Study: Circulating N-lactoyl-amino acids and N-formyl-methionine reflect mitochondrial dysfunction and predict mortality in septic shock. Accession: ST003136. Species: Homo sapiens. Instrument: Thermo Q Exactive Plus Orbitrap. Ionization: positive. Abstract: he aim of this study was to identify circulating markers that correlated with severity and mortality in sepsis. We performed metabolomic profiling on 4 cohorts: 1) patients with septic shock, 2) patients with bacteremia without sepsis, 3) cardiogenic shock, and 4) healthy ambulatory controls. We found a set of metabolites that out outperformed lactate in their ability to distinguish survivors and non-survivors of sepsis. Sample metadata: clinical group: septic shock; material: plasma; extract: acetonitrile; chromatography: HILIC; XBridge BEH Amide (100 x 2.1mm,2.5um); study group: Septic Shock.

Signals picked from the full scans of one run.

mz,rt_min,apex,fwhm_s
524.768,6.58,1.2e5,7
300.844,6.58,1.1e5,7
230.115,6.58,9.3e4,7
214.032,6.58,9.1e4,7
242.067,6.58,8.1e4,7
309.129,6.58,8.1e4,7
119.090,6.58,7.8e4,17
169.061,6.58,6.3e4,6
172.172,6.58,6.3e4,19
420.792,6.58,6.1e4,6
89.035,6.58,5.5e4,7
284.870,6.60,4.8e5,7
231.098,6.60,1.6e5,7
120.066,6.60,9.4e4,19
426.800,6.60,8.6e4,4
115.050,6.60,6.3e4,21
127.087,6.60,5.5e4,21
144.066,6.60,5.3e4,19
112.051,6.60,5.0e4,21
546.750,6.60,4.8e4,7
180.088,6.62,9.0e5,6
171.096,6.62,7.0e5,5
122.081,6.62,6.7e5,6
88.076,6.62,5.5e5,7
104.071,6.62,2.2e5,19
286.140,6.62,2.1e5,5
162.076,6.62,1.6e5,11
93.065,6.62,1.3e5,21
261.108,6.62,1.2e5,6
97.040,6.62,1.1e5,21
233.113,6.62,9.7e4,4
318.129,6.62,9.2e4,10
407.213,6.62,8.3e4,5
243.097,6.62,7.7e4,6
221.077,6.62,7.6e4,6
90.055,6.62,6.6e4,18
271.104,6.62,6.2e4,5
189.123,6.62,4.8e4,13
143.081,6.64,5.8e5,4
481.132,6.64,1.4e5,11
157.061,6.64,1.3e5,19
145.061,6.64,9.0e4,17
86.060,6.66,4.3e5,7
78.768,6.66,3.1e5,14
145.097,6.66,2.5e5,12
127.050,6.66,2.1e5,4
101.071,6.66,1.9e5,59
75.947,6.68,4.7e5,6
429.012,6.68,2.7e5,9
149.023,6.68,2.2e5,113
205.082,6.68,2.1e5,9
134.045,6.68,2.1e5,21
85.076,6.68,2.0e5,18
81.045,6.68,1.7e5,35
203.103,6.68,1.3e5,5
73.273,6.70,9.8e5,9
88.039,6.70,9.5e5,6
645.118,6.70,8.6e5,13
627.127,6.70,5.9e5,6
328.081,6.70,4.1e5,7
146.044,6.70,3.6e5,9
74.060,6.70,3.0e5,7
390.082,6.70,2.8e5,7
73.398,6.70,2.7e5,5
70.065,6.70,2.1e5,6
73.524,6.70,2.0e5,8
676.046,6.70,2.0e5,7
190.084,6.70,1.5e5,9
75.945,6.70,1.1e5,10
991.119,6.72,9.2e5,6
349.054,6.72,8.8e5,6
166.026,6.72,8.6e5,5
287.054,6.72,8.4e5,7
371.075,6.72,8.3e5,8
665.075,6.72,7.9e5,5
73.452,6.72,7.8e5,6
175.031,6.72,4.6e5,6
339.035,6.72,3.7e5,6
369.001,6.72,3.1e5,12
82.759,6.72,2.8e5,7
826.102,6.72,2.7e5,5
376.063,6.72,2.0e5,8
125.986,6.72,1.8e5,6
176.055,6.72,1.7e5,13
117.066,6.72,7.8e4,65
83.060,6.74,4.1e5,18
331.547,6.74,3.1e5,6
661.584,6.74,2.9e5,6
95.060,6.74,1.7e5,9
236.090,6.74,1.6e5,10
101.047,6.74,1.3e5,10
140.002,6.74,1.2e5,7
71.159,6.74,8.6e4,8
307.114,6.76,4.9e5,10
507.055,6.76,3.3e5,6
175.071,6.76,1.1e5,11
203.139,6.78,3.4e5,15
683.064,6.78,3.3e5,12
315.050,6.78,2.8e5,8
293.160,6.78,2.5e5,3
124.037,6.78,1.2e5,18
109.076,6.78,7.1e4,7
315.104,6.80,3.9e5,16
393.057,6.80,2.4e5,8
344.014,6.80,7.0e4,17
315.055,6.82,4.1e5,8
351.159,6.82,2.6e5,8
74.096,6.82,2.4e5,5
309.093,6.82,2.2e5,5
315.044,6.82,1.9e5,6
315.110,6.82,1.8e5,9
315.016,6.82,1.7e5,6
315.266,6.82,1.4e5,7
429.023,6.82,1.2e5,12
204.123,6.82,9.0e4,12
959.188,6.82,8.5e4,7
419.177,6.82,7.5e4,6
372.101,6.82,6.8e4,6
997.135,6.82,4.8e4,6
104.107,6.84,1.1e5,29
315.148,6.84,9.3e4,7
705.047,6.84,5.6e4,12
76.076,6.84,4.7e4,26
758.568,6.84,4.5e4,13
128.953,6.86,3.5e5,4
555.053,6.86,3.5e5,20
349.017,6.86,2.9e5,26
629.152,6.86,2.7e5,8
667.099,6.86,2.2e5,11
266.159,6.86,1.2e5,7
157.061,6.86,1.1e5,56
256.300,6.86,8.8e4,214
390.982,6.86,8.6e4,15
355.113,6.86,8.2e4,6
263.088,6.86,6.2e4,10
130.159,6.86,6.0e4,272
409.104,6.86,6.0e4,6
279.159,6.86,5.1e4,16
263.124,6.86,4.6e4,10
129.066,6.88,9.9e5,18
473.149,6.88,4.0e5,6
323.181,6.88,2.7e5,6
451.167,6.88,2.3e5,5
329.201,6.88,1.6e5,6
192.106,6.88,9.8e4,16
73.076,6.88,9.3e4,91
689.081,6.88,9.2e4,13
215.016,6.88,9.1e4,12
403.084,6.88,7.2e4,6
174.087,6.88,5.8e4,19
188.176,6.88,5.6e4,92
302.020,6.88,5.2e4,16
241.070,6.90,5.8e5,21
375.008,6.90,3.6e5,18
282.058,6.90,3.2e5,8
86.096,6.90,3.1e5,104
221.132,6.90,1.8e5,12
171.076,6.90,1.4e5,59
127.050,6.90,1.2e5,21
451.203,6.90,1.1e5,8
651.134,6.90,1.0e5,11
396.989,6.90,1.0e5,16
481.132,6.90,9.5e4,20
176.103,6.90,9.0e4,17
357.233,6.90,7.3e4,6
153.158,6.90,6.1e4,18
451.005,6.90,5.9e4,17
673.116,6.90,5.1e4,14
214.032,6.90,5.1e4,72
242.067,6.90,5.0e4,19
782.569,6.90,4.7e4,16
457.010,6.90,4.6e4,16
337.061,6.92,9.7e5,18
359.043,6.92,3.5e5,24
132.077,6.92,1.4e5,33
353.036,6.92,1.4e5,16
135.096,6.92,1.3e5,31
351.213,6.92,1.3e5,6
346.020,6.92,1.0e5,18
99.067,6.92,6.4e4,383
370.999,6.92,5.2e4,17
148.060,6.92,4.8e4,37
198.037,6.92,4.8e4,12
257.074,6.94,3.3e5,15
450.158,6.94,2.1e5,7
342.188,6.94,1.1e5,6
350.228,6.94,1.0e5,7
129.102,6.94,7.8e4,12
466.132,6.94,6.2e4,6
277.139,6.94,5.3e4,11
227.064,6.94,4.8e4,19
300.167,6.96,7.9e4,10
365.105,6.96,6.2e4,11
356.249,6.96,4.8e4,7
232.140,6.98,3.5e5,9
173.128,6.98,1.3e5,13
211.069,6.98,9.5e4,17
527.158,6.98,5.2e4,7
88.076,7.00,5.3e5,51
171.096,7.00,2.8e5,31
